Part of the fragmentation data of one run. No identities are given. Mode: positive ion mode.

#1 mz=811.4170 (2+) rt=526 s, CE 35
          m/z rel. int. [%]
---------------------------
      666.203            13
      666.964             4
      680.379            58
      681.470             5
      722.957            14
      728.045             5
      736.783           100
      737.536            31
      788.467            23
      793.661            14
      802.154             5
     1065.423             5
     1066.374             9
     1164.451             8
     1165.512            18
     1166.521             5
     1221.538             4
     1222.524             8

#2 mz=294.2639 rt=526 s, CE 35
          m/z rel. int. [%]
---------------------------
      172.962             2
      249.063           100

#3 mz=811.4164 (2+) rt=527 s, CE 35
          m/z rel. int. [%]
---------------------------
      665.887             3
      666.560             8
      679.897            12
      680.574            45
      723.009            12
      728.139             4
      736.918           100
      737.875             4
      788.508            16
      793.573             5
      802.303             3
      995.325             4
     1066.501             5
     1164.498             7
     1165.502            13
     1166.481             8
     1222.496             5
     1223.470             3

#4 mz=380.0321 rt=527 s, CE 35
          m/z rel. int. [%]
---------------------------
      311.908           100

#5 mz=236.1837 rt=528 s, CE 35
          m/z rel. int. [%]
---------------------------
       86.123           100
      166.175             3

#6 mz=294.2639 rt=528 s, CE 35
          m/z rel. int. [%]
---------------------------
      173.043             3
      249.018           100

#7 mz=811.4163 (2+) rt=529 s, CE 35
          m/z rel. int. [%]
---------------------------
      666.195            11
      667.027             5
      679.835             9
      680.488            49
      681.382             4
      722.901            12
      728.529             4
      736.815           100
      737.585            25
      788.477            21
      793.400             5
      794.024             8
      802.073             5
     1066.494             7
     1164.516             8
     1165.565            17
     1166.563             6
     1222.508             9

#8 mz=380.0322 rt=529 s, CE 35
          m/z rel. int. [%]
---------------------------
      311.926           100

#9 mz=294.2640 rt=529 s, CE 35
          m/z rel. int. [%]
---------------------------
      173.045             3
      249.066           100

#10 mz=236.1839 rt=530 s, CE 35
          m/z rel. int. [%]
---------------------------
       86.085           100
       87.114            54
      166.162             3

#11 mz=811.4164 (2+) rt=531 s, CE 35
          m/z rel. int. [%]
---------------------------
      666.193            13
      666.936             5
      680.377            52
      681.412             5
      722.935            19
      728.234             6
      736.796           100
      737.585            33
      788.520            26
      789.584             5
      793.321             6
      794.047             9
      802.094             6
     1066.398             6
     1164.466             9
     1165.471            20
     1166.528             7
     1222.570            10

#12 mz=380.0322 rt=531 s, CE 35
          m/z rel. int. [%]
---------------------------
      311.943           100

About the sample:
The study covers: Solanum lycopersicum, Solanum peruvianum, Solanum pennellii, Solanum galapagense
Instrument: LTQ-FT (Thermo Fisher Scientific)
Sample: tissue: fruit; organism: Solanum habrochaites; cultivar: LA1777
Title: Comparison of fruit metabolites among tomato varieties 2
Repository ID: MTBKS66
